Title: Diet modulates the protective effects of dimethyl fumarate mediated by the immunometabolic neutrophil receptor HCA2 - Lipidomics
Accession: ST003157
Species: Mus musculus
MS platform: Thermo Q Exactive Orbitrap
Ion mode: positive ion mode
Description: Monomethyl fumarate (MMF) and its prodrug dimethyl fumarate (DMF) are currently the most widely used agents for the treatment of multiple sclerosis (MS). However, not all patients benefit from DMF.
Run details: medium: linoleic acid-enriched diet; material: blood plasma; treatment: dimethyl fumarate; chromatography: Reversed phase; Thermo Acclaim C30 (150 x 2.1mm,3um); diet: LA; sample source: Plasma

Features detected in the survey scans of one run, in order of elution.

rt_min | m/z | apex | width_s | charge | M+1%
14.89 | 1577.620 | 1.4e6 | 11 | 2 | 204
14.89 | 1609.298 | 1.3e6 | 24 | - | -
14.89 | 1309.988 | 9.7e5 | 18 | 2 | 170
14.95 | 732.589 | 5.9e6 | 17 | 1 | 53
14.95 | 1653.313 | 4.9e6 | 17 | - | -
14.95 | 1631.330 | 4.5e6 | 14 | - | -
14.95 | 1244.491 | 2.4e6 | 10 | - | -
14.95 | 591.570 | 2.2e6 | 17 | - | -
14.95 | 1635.320 | 1.6e6 | 20 | 1 | 84
14.95 | 1455.256 | 1.5e6 | 17 | - | -
14.95 | 978.745 | 9.7e5 | 13 | - | -
14.95 | 620.596 | 9.3e5 | 10 | - | -
14.95 | 1482.217 | 7.8e5 | 13 | 1 | 115
15.02 | 772.274 | 1.1e7 | 13 | 1 | 74
15.02 | 654.566 | 3.4e6 | 31 | 1 | 42
15.02 | 1229.497 | 2.8e6 | 14 | 1 | 43
15.02 | 890.662 | 1.4e6 | 17 | 1 | 53
15.02 | 808.618 | 1.4e6 | 35 | - | -
15.02 | 1039.630 | 7.1e5 | 14 | 1 | 64
15.02 | 854.605 | 7.1e5 | 26 | - | -
15.02 | 1607.284 | 6.7e5 | 17 | 1 | 91
15.02 | 780.553 | 6.7e5 | 48 | - | -
15.02 | 731.578 | 6.3e5 | 14 | - | -
15.07 | 1622.329 | 1.1e7 | 14 | 1 | 104
15.07 | 842.662 | 1.1e7 | 43 | 1 | 57
15.07 | 812.615 | 1.1e7 | 23 | - | -
15.07 | 1625.285 | 4.9e6 | 17 | - | -
15.07 | 1600.353 | 4.1e6 | 14 | - | -
15.07 | 1603.306 | 3.3e6 | 21 | 1 | 82
15.07 | 906.617 | 3.1e6 | 26 | 1 | 50
15.07 | 1602.359 | 2.0e6 | 10 | - | -
15.07 | 1599.266 | 2.0e6 | 14 | - | -
15.07 | 864.645 | 1.9e6 | 39 | 1 | 47
15.07 | 819.694 | 1.9e6 | 13 | 1 | 54
15.07 | 1217.973 | 1.6e6 | 10 | - | -
15.07 | 1215.991 | 1.6e6 | 10 | 2 | 167
15.07 | 1230.983 | 1.5e6 | 14 | - | -
15.07 | 880.602 | 1.4e6 | 13 | 1 | 45
15.07 | 1690.317 | 1.2e6 | 10 | - | -
15.07 | 576.571 | 1.1e6 | 10 | - | -
15.07 | 616.564 | 9.9e5 | 13 | 1 | 46
15.07 | 1610.304 | 9.0e5 | 24 | 1 | 82
15.07 | 1577.284 | 8.9e5 | 10 | - | -
15.07 | 771.640 | 8.4e5 | 13 | - | -
15.07 | 1622.829 | 7.6e5 | 10 | - | -
15.07 | 823.156 | 7.2e5 | 10 | - | -
15.07 | 1694.291 | 7.0e5 | 14 | - | -
15.07 | 828.677 | 6.7e5 | 23 | - | -
15.07 | 788.734 | 5.8e5 | 16 | - | -
15.07 | 594.581 | 4.7e5 | 13 | - | -
15.07 | 875.699 | 3.3e5 | 20 | - | -
15.11 | 1596.313 | 8.3e6 | 13 | 1 | 102
15.11 | 877.638 | 7.9e6 | 16 | 1 | 48
15.11 | 756.591 | 3.5e6 | 16 | 1 | 44
15.11 | 1574.331 | 2.9e6 | 13 | 1 | 111
15.11 | 1431.189 | 1.7e6 | 13 | 1 | 47
15.11 | 945.627 | 1.7e6 | 16 | 1 | 49
15.11 | 825.621 | 1.4e6 | 13 | 1 | 72
15.11 | 750.576 | 9.9e5 | 16 | - | -
15.11 | 1013.613 | 8.8e5 | 20 | 1 | 55
15.11 | 1569.273 | 8.6e5 | 16 | 1 | 118
15.11 | 894.631 | 8.2e5 | 20 | 1 | 78
15.11 | 769.657 | 7.2e5 | 16 | - | -
15.11 | 1591.247 | 5.1e5 | 13 | 1 | 90
15.11 | 1460.167 | 4.5e5 | 16 | - | -
15.11 | 959.641 | 4.1e5 | 17 | - | -
15.11 | 870.633 | 3.0e5 | 16 | - | -
15.11 | 1027.627 | 2.3e5 | 17 | - | -
15.18 | 800.652 | 1.3e7 | 20 | 1 | 51
15.18 | 782.607 | 7.7e6 | 13 | 1 | 52
15.18 | 822.632 | 2.3e6 | 20 | - | -
15.18 | 641.587 | 2.0e6 | 13 | 1 | 43
15.18 | 643.527 | 1.5e6 | 20 | 1 | 51
15.18 | 670.635 | 1.3e6 | 10 | - | -
15.18 | 804.587 | 1.0e6 | 13 | - | -
15.18 | 855.671 | 5.4e5 | 14 | - | -
15.18 | 1081.600 | 5.1e5 | 19 | 1 | 63
15.18 | 1614.232 | 3.4e5 | 19 | - | -
15.18 | 437.362 | 3.0e5 | 20 | - | -
15.24 | 1620.332 | 1.2e7 | 10 | 1 | 58
15.24 | 1642.339 | 1.1e7 | 10 | 1 | 111
15.24 | 1648.301 | 5.6e6 | 10 | 1 | 110
15.24 | 892.680 | 5.1e6 | 17 | 1 | 54
15.24 | 612.608 | 4.0e6 | 13 | 1 | 46
15.24 | 659.522 | 3.9e6 | 23 | 1 | 44
15.24 | 668.596 | 2.6e6 | 13 | 1 | 50
15.24 | 664.588 | 2.5e6 | 17 | 1 | 46
15.24 | 628.603 | 1.7e6 | 10 | 1 | 39
15.24 | 648.629 | 1.6e6 | 13 | 1 | 48
15.24 | 914.662 | 1.0e6 | 17 | 1 | 54
15.24 | 1469.197 | 1.0e6 | 10 | 1 | 92
15.24 | 1632.296 | 9.7e5 | 17 | 1 | 93
15.24 | 861.684 | 9.6e5 | 22 | 1 | 63
15.24 | 646.613 | 8.8e5 | 10 | - | -
15.24 | 1485.178 | 8.6e5 | 10 | - | -
15.24 | 832.631 | 8.2e5 | 15 | - | -
15.24 | 1688.316 | 6.7e5 | 10 | 1 | 80
15.24 | 832.582 | 6.5e5 | 35 | 1 | 58
15.24 | 836.615 | 6.2e5 | 28 | - | -
15.24 | 600.607 | 4.7e5 | 13 | - | -
15.24 | 1484.228 | 3.9e5 | 23 | - | -
15.24 | 1674.315 | 3.8e5 | 13 | - | -
15.24 | 781.558 | 3.4e5 | 28 | - | -
15.24 | 339.289 | 3.2e5 | 13 | - | -
15.24 | 918.693 | 2.4e5 | 10 | - | -
15.24 | 800.622 | 2.0e5 | 13 | - | -
15.28 | 669.543 | 6.5e6 | 13 | 1 | 44
15.28 | 839.698 | 5.0e6 | 17 | 1 | 53
15.28 | 685.538 | 4.7e6 | 15 | 1 | 48
15.28 | 680.583 | 3.9e6 | 13 | 1 | 46
15.28 | 900.652 | 1.3e6 | 13 | 1 | 60
15.28 | 1496.217 | 1.1e6 | 13 | - | -
15.28 | 1195.841 | 1.0e6 | 9 | 1 | 67
15.28 | 774.602 | 1.0e6 | 15 | 1 | 42
15.28 | 519.441 | 9.9e5 | 9 | - | -
15.28 | 869.729 | 4.6e5 | 13 | - | -
15.28 | 1212.870 | 4.4e5 | 12 | - | -
15.28 | 898.666 | 4.3e5 | 15 | - | -
15.28 | 988.735 | 4.2e5 | 12 | 1 | 70
15.28 | 974.606 | 3.6e5 | 28 | 1 | 73
15.28 | 890.623 | 3.1e5 | 13 | - | -
15.28 | 633.583 | 3.0e5 | 9 | - | -
15.34 | 1217.824 | 8.5e5 | 12 | 1 | 74
15.34 | 996.743 | 5.8e5 | 12 | - | -
15.34 | 701.513 | 3.6e5 | 12 | - | -
15.34 | 878.586 | 2.2e5 | 62 | - | -
15.34 | 1042.593 | 2.2e5 | 23 | - | -
15.39 | 555.582 | 4.5e5 | 12 | - | -
15.39 | 1498.939 | 3.8e5 | 12 | - | -
15.44 | 604.603 | 1.0e7 | 14 | 1 | 48
15.44 | 529.462 | 4.1e6 | 16 | 1 | 39
15.44 | 1590.309 | 3.8e6 | 9 | 1 | 101
15.44 | 758.607 | 3.6e6 | 14 | 1 | 54
15.44 | 671.523 | 2.4e6 | 12 | 1 | 48
15.44 | 666.568 | 1.8e6 | 12 | 1 | 43
15.44 | 586.593 | 1.7e6 | 11 | 1 | 41
15.44 | 617.587 | 1.1e6 | 14 | 1 | 45
15.44 | 874.632 | 9.2e5 | 11 | 1 | 48
15.44 | 569.455 | 9.2e5 | 12 | - | -
15.44 | 780.590 | 7.1e5 | 14 | 1 | 46
15.44 | 545.457 | 6.3e5 | 12 | - | -
15.44 | 473.399 | 5.8e5 | 12 | - | -
15.44 | 546.463 | 4.8e5 | 12 | - | -
15.44 | 1010.611 | 4.3e5 | 11 | 1 | 63
15.44 | 602.588 | 3.8e5 | 11 | - | -
15.44 | 1487.940 | 3.5e5 | 9 | - | -
15.44 | 802.574 | 3.1e5 | 14 | - | -
15.44 | 1503.964 | 2.8e5 | 11 | 1 | 93
15.44 | 828.587 | 2.6e5 | 31 | - | -
15.44 | 574.592 | 2.4e5 | 11 | - | -
15.44 | 1078.599 | 2.1e5 | 11 | - | -
15.44 | 891.625 | 2.0e5 | 12 | - | -
15.49 | 866.664 | 4.8e6 | 15 | 1 | 59
15.49 | 654.640 | 2.3e6 | 13 | 1 | 40
15.49 | 970.727 | 9.1e5 | 11 | 1 | 68
15.49 | 888.647 | 8.6e5 | 15 | 1 | 60
15.49 | 622.614 | 6.5e5 | 18 | 1 | 48
15.49 | 1596.264 | 2.9e5 | 11 | - | -
15.49 | 864.607 | 2.2e5 | 16 | 1 | 71
15.49 | 956.635 | 2.0e5 | 13 | 1 | 73
15.54 | 868.680 | 4.3e6 | 28 | - | -
15.54 | 850.668 | 3.8e6 | 18 | 1 | 59
15.54 | 906.260 | 2.5e6 | 10 | 1 | 80
15.54 | 695.559 | 2.3e6 | 13 | 1 | 43
15.54 | 690.604 | 8.7e5 | 10 | 1 | 48
15.54 | 872.651 | 8.3e5 | 18 | 1 | 59
15.54 | 1020.764 | 5.3e5 | 13 | 1 | 54
15.54 | 1107.618 | 4.9e5 | 19 | 1 | 60
15.54 | 1651.366 | 4.4e5 | 10 | 1 | 66
15.54 | 636.629 | 4.4e5 | 10 | - | -
15.54 | 1040.634 | 4.2e5 | 18 | - | -
15.54 | 813.766 | 4.2e5 | 21 | 1 | 53
15.54 | 631.529 | 3.9e5 | 15 | 1 | 48
15.54 | 657.544 | 3.9e5 | 15 | 1 | 49
15.54 | 673.577 | 3.1e5 | 10 | - | -
15.54 | 562.520 | 2.2e5 | 10 | - | -
15.54 | 1053.648 | 2.0e5 | 30 | 1 | 74
15.58 | 647.522 | 3.5e6 | 13 | 1 | 38
15.58 | 905.669 | 2.1e6 | 16 | 1 | 51
15.58 | 642.567 | 1.7e6 | 10 | 1 | 42
15.58 | 827.671 | 1.7e6 | 15 | - | -
15.58 | 904.659 | 1.7e6 | 19 | - | -
15.58 | 973.658 | 7.7e5 | 16 | 1 | 46
15.58 | 972.647 | 5.5e5 | 16 | - | -
15.58 | 644.598 | 4.7e5 | 9 | 1 | 46
15.58 | 864.687 | 2.8e5 | 19 | 1 | 74
15.58 | 1175.607 | 2.4e5 | 19 | 1 | 74
15.58 | 1121.636 | 2.1e5 | 30 | - | -
15.61 | 1041.645 | 5.0e5 | 16 | 1 | 56
15.61 | 663.497 | 3.6e5 | 9 | 1 | 38
15.61 | 922.661 | 3.5e5 | 13 | 1 | 52
15.61 | 750.409 | 2.9e5 | 11 | 1 | 49
15.61 | 988.631 | 2.0e5 | 22 | - | -
15.65 | 831.699 | 3.2e5 | 19 | - | -
15.65 | 685.437 | 3.2e5 | 24 | 1 | 48
15.69 | 869.684 | 2.3e6 | 28 | 1 | 32
15.69 | 1498.940 | 1.4e6 | 12 | 1 | 83
15.69 | 1520.921 | 7.9e5 | 12 | 1 | 76
15.69 | 1515.967 | 6.9e5 | 12 | 1 | 76
15.69 | 711.556 | 6.8e5 | 13 | 1 | 45
15.69 | 618.581 | 5.7e5 | 12 | 1 | 41
15.69 | 706.600 | 4.2e5 | 13 | 1 | 44
15.69 | 596.599 | 3.3e5 | 12 | 1 | 43
15.76 | 688.623 | 5.0e6 | 15 | 1 | 45
15.76 | 666.641 | 4.5e6 | 15 | 1 | 44
15.76 | 849.685 | 2.2e6 | 20 | - | -
15.76 | 808.624 | 1.1e6 | 18 | 1 | 41
15.76 | 593.600 | 7.7e5 | 12 | 1 | 46
15.76 | 648.630 | 6.6e5 | 18 | 1 | 39
15.76 | 917.673 | 5.8e5 | 17 | 1 | 52
15.76 | 615.582 | 3.6e5 | 12 | 1 | 40
15.76 | 988.739 | 3.5e5 | 10 | 1 | 72
15.76 | 830.605 | 2.4e5 | 18 | 1 | 56
15.76 | 985.661 | 2.3e5 | 33 | 1 | 59
15.76 | 946.729 | 2.2e5 | 11 | - | -
15.81 | 827.703 | 9.4e6 | 15 | 1 | 57
15.81 | 789.686 | 5.3e6 | 15 | 1 | 48
15.81 | 832.665 | 2.1e6 | 14 | 1 | 51
15.81 | 656.597 | 1.3e6 | 11 | 1 | 46
15.81 | 811.667 | 1.2e6 | 18 | 1 | 41
15.81 | 992.764 | 1.1e6 | 14 | 1 | 59
15.81 | 785.628 | 8.2e5 | 17 | - | -
15.81 | 756.616 | 7.9e5 | 11 | 1 | 53
15.81 | 1014.746 | 6.6e5 | 14 | 1 | 67
15.81 | 792.671 | 6.4e5 | 17 | 1 | 57
15.81 | 650.646 | 6.2e5 | 14 | 1 | 45
15.81 | 616.605 | 5.6e5 | 11 | 1 | 43
15.81 | 810.686 | 5.6e5 | 14 | - | -
15.81 | 752.621 | 4.8e5 | 8 | 1 | 61
15.81 | 643.604 | 3.7e5 | 33 | 1 | 39
15.81 | 972.744 | 3.3e5 | 11 | 1 | 60
15.81 | 806.607 | 3.2e5 | 14 | - | -
15.81 | 879.657 | 2.6e5 | 18 | - | -
15.81 | 828.589 | 2.2e5 | 14 | - | -
15.81 | 631.624 | 2.2e5 | 14 | - | -
15.86 | 834.680 | 1.5e6 | 14 | - | -
15.86 | 812.700 | 4.0e5 | 11 | - | -
15.86 | 618.527 | 3.7e5 | 11 | 1 | 40
15.86 | 634.615 | 3.7e5 | 11 | 1 | 46
15.86 | 796.668 | 3.1e5 | 14 | - | -
15.86 | 670.612 | 2.2e5 | 23 | - | -
15.90 | 841.717 | 9.9e5 | 17 | 1 | 52
15.90 | 669.544 | 9.8e5 | 11 | 1 | 47
15.90 | 619.603 | 6.6e5 | 15 | 1 | 48
15.90 | 596.545 | 4.1e5 | 14 | - | -
15.94 | 662.607 | 5.4e6 | 12 | 1 | 44
15.94 | 640.625 | 5.3e6 | 12 | 1 | 44
15.94 | 902.700 | 1.4e6 | 17 | 1 | 55
15.94 | 746.607 | 1.3e6 | 20 | 1 | 45
15.94 | 622.614 | 1.0e6 | 12 | 1 | 41
15.94 | 804.649 | 3.7e5 | 17 | 1 | 56
15.94 | 705.502 | 3.4e5 | 27 | 1 | 54
15.94 | 857.686 | 3.4e5 | 17 | - | -
15.94 | 768.590 | 3.2e5 | 20 | 1 | 60
15.94 | 863.701 | 3.1e5 | 14 | - | -
15.94 | 918.693 | 2.1e5 | 14 | 1 | 80
15.99 | 833.710 | 3.8e6 | 14 | 1 | 53
15.99 | 684.650 | 2.6e6 | 14 | 1 | 45
15.99 | 846.705 | 2.2e6 | 12 | 1 | 59
15.99 | 1463.283 | 1.9e6 | 12 | 1 | 88
15.99 | 839.638 | 1.5e6 | 14 | 1 | 54
15.99 | 782.607 | 1.4e6 | 14 | 1 | 51
15.99 | 855.693 | 1.3e6 | 14 | - | -
15.99 | 1670.365 | 8.5e5 | 9 | 1 | 52
15.99 | 733.596 | 8.2e5 | 14 | 1 | 51
15.99 | 874.667 | 7.6e5 | 24 | 1 | 58
15.99 | 808.662 | 6.3e5 | 14 | - | -
15.99 | 1041.645 | 5.4e5 | 17 | 1 | 47
15.99 | 924.683 | 4.6e5 | 17 | 1 | 51
15.99 | 677.547 | 4.3e5 | 12 | 1 | 58
15.99 | 728.640 | 4.0e5 | 12 | - | -
15.99 | 1622.341 | 3.9e5 | 9 | - | -
15.99 | 786.680 | 3.9e5 | 12 | - | -
15.99 | 823.585 | 3.8e5 | 13 | - | -
15.99 | 1109.632 | 3.7e5 | 19 | 1 | 59
15.99 | 1017.600 | 3.5e5 | 19 | 1 | 58
15.99 | 1637.348 | 2.9e5 | 12 | - | -
15.99 | 804.588 | 2.8e5 | 14 | - | -
15.99 | 1177.622 | 2.6e5 | 19 | - | -
15.99 | 923.680 | 2.5e5 | 14 | - | -
15.99 | 685.552 | 2.0e5 | 31 | - | -
15.99 | 936.674 | 2.0e5 | 12 | - | -
15.99 | 1647.359 | 1.9e5 | 13 | 1 | 105
16.05 | 891.654 | 9.0e6 | 16 | 1 | 52
16.05 | 1624.344 | 3.3e6 | 12 | 1 | 104
16.05 | 959.642 | 2.5e6 | 17 | 1 | 52
16.05 | 1027.630 | 1.7e6 | 19 | 1 | 51
16.05 | 1095.618 | 1.2e6 | 19 | 1 | 53
16.05 | 1602.361 | 9.4e5 | 12 | 1 | 96
16.05 | 908.645 | 9.1e5 | 17 | 1 | 51
16.05 | 881.626 | 7.5e5 | 17 | 1 | 50
16.05 | 824.167 | 7.1e5 | 12 | - | -
16.05 | 764.593 | 5.8e5 | 14 | 1 | 47
16.05 | 1224.005 | 5.7e5 | 12 | 2 | 136
16.05 | 1163.606 | 5.6e5 | 19 | 1 | 57
16.05 | 630.580 | 5.3e5 | 16 | 1 | 44
16.05 | 973.658 | 4.8e5 | 19 | 1 | 60
16.05 | 976.631 | 4.5e5 | 17 | 1 | 53
16.05 | 1692.329 | 4.2e5 | 12 | 1 | 106
16.05 | 858.162 | 4.0e5 | 12 | - | -
16.05 | 949.613 | 4.0e5 | 17 | 1 | 56
16.05 | 1292.493 | 3.5e5 | 12 | 2 | 111
16.05 | 806.686 | 3.4e5 | 9 | 1 | 52
16.05 | 852.645 | 3.2e5 | 19 | 1 | 63
16.05 | 1258.000 | 3.1e5 | 12 | 2 | 224
16.05 | 1044.620 | 2.9e5 | 19 | 1 | 63
16.05 | 892.154 | 2.8e5 | 12 | - | -
16.05 | 860.734 | 2.2e5 | 13 | 1 | 64
16.05 | 731.581 | 2.1e5 | 19 | - | -
16.05 | 1112.607 | 2.1e5 | 19 | 1 | 73
16.09 | 830.663 | 1.3e6 | 31 | 1 | 49
16.09 | 827.671 | 1.1e6 | 20 | - | -
16.09 | 964.738 | 4.6e5 | 10 | 1 | 66
16.09 | 832.621 | 4.3e5 | 13 | - | -
16.09 | 1231.593 | 3.3e5 | 19 | 1 | 46
16.09 | 849.651 | 2.5e5 | 8 | - | -
16.09 | 590.588 | 2.2e5 | 17 | 1 | 53
16.09 | 1085.585 | 2.2e5 | 19 | 1 | 60
16.13 | 846.293 | 9.0e6 | 10 | 1 | 85
16.16 | 829.267 | 2.6e5 | 8 | 1 | 71
16.18 | 898.665 | 2.1e5 | 20 | - | -
16.22 | 645.543 | 2.3e6 | 20 | 1 | 41
16.22 | 876.683 | 1.4e6 | 24 | 1 | 64
16.22 | 1621.341 | 5.7e5 | 7 | 1 | 76
16.22 | 899.671 | 3.0e5 | 8 | - | -
16.27 | 618.617 | 7.3e6 | 13 | 1 | 42
16.27 | 1310.103 | 3.9e6 | 10 | 1 | 82
16.27 | 671.557 | 2.8e6 | 10 | 1 | 41
16.27 | 1258.075 | 2.6e6 | 10 | 1 | 91
16.27 | 853.689 | 2.5e6 | 16 | - | -
16.27 | 737.569 | 1.9e6 | 16 | - | -
16.27 | 600.606 | 1.2e6 | 13 | - | -
16.27 | 619.526 | 1.1e6 | 13 | - | -
16.27 | 810.636 | 1.0e6 | 14 | 1 | 49
16.27 | 643.602 | 7.4e5 | 13 | - | -
16.27 | 806.601 | 7.3e5 | 16 | 1 | 46
16.27 | 888.649 | 6.7e5 | 8 | - | -
16.27 | 828.585 | 3.8e5 | 13 | - | -
16.32 | 830.705 | 6.1e6 | 10 | 1 | 48
16.32 | 758.604 | 5.9e6 | 13 | 1 | 43
16.32 | 828.680 | 5.0e6 | 26 | 1 | 59
16.32 | 668.652 | 4.4e6 | 13 | 1 | 53
16.32 | 1459.207 | 4.1e6 | 10 | 1 | 111
16.32 | 784.620 | 3.9e6 | 16 | 1 | 52
16.32 | 631.564 | 2.6e6 | 10 | 1 | 38
16.32 | 732.613 | 2.6e6 | 13 | 1 | 48
16.32 | 666.602 | 1.9e6 | 10 | 1 | 39
16.32 | 780.587 | 1.1e6 | 13 | 1 | 33
16.32 | 880.673 | 8.9e5 | 13 | 1 | 53
16.32 | 650.644 | 7.7e5 | 13 | - | -
16.32 | 762.591 | 6.5e5 | 35 | - | -
16.32 | 712.644 | 6.1e5 | 13 | - | -
16.32 | 727.621 | 5.3e5 | 16 | - | -
16.35 | 1316.056 | 7.8e6 | 13 | 1 | 87
16.35 | 697.606 | 5.2e6 | 13 | - | -
16.35 | 729.523 | 5.1e6 | 13 | 1 | 41
16.35 | 1284.090 | 2.9e6 | 16 | 1 | 82
16.35 | 698.601 | 2.7e6 | 19 | 1 | 49
16.35 | 1368.068 | 2.7e6 | 10 | 1 | 100
16.35 | 605.548 | 2.1e6 | 16 | 1 | 57
16.35 | 1301.216 | 1.6e6 | 13 | - | -
16.35 | 640.585 | 1.4e6 | 16 | 1 | 40
16.35 | 325.017 | 1.2e6 | 13 | 2 | 44
16.35 | 325.267 | 1.1e6 | 13 | - | -
16.35 | 1385.060 | 1.0e6 | 10 | - | -
16.35 | 1436.056 | 8.5e5 | 10 | 1 | 121
16.35 | 834.635 | 8.4e5 | 16 | - | -
16.35 | 617.584 | 6.9e5 | 10 | - | -
16.35 | 1358.041 | 6.7e5 | 13 | - | -
16.35 | 257.209 | 6.2e5 | 10 | - | -
16.35 | 743.538 | 4.9e5 | 13 | - | -
16.35 | 348.970 | 4.2e5 | 10 | - | -
16.35 | 1001.472 | 3.9e5 | 18 | - | -
16.35 | 339.288 | 3.7e5 | 10 | - | -
16.35 | 666.636 | 3.5e5 | 18 | - | -
16.35 | 726.621 | 3.5e5 | 16 | - | -
16.39 | 684.610 | 1.0e7 | 19 | 1 | 48
16.39 | 878.698 | 6.4e6 | 18 | 1 | 51
16.39 | 656.628 | 3.5e6 | 13 | - | -
16.39 | 827.699 | 3.4e6 | 16 | - | -
16.39 | 776.650 | 2.5e6 | 18 | 1 | 45
16.39 | 865.497 | 1.4e6 | 13 | 1 | 55
16.39 | 746.511 | 1.2e6 | 16 | 1 | 55
16.39 | 698.629 | 1.1e6 | 16 | 1 | 47
16.39 | 797.509 | 9.5e5 | 16 | 1 | 45
16.39 | 933.486 | 9.1e5 | 16 | 1 | 39
16.39 | 719.495 | 8.5e5 | 13 | - | -
16.39 | 1299.877 | 8.0e5 | 13 | 3 | 163
16.39 | 894.692 | 7.2e5 | 21 | 1 | 58
16.39 | 670.595 | 6.2e5 | 10 | - | -
16.39 | 900.678 | 5.0e5 | 24 | 1 | 70
16.39 | 773.551 | 4.9e5 | 13 | - | -
16.39 | 802.569 | 3.8e5 | 16 | - | -
16.39 | 947.502 | 3.7e5 | 13 | - | -
16.44 | 1242.077 | 2.0e6 | 13 | 1 | 96
16.44 | 1321.146 | 1.9e6 | 11 | - | -
16.44 | 808.619 | 1.8e6 | 18 | 1 | 53
16.44 | 603.531 | 1.4e6 | 13 | 1 | 28
16.44 | 786.634 | 1.2e6 | 15 | 1 | 45
16.44 | 1323.152 | 9.6e5 | 9 | - | -
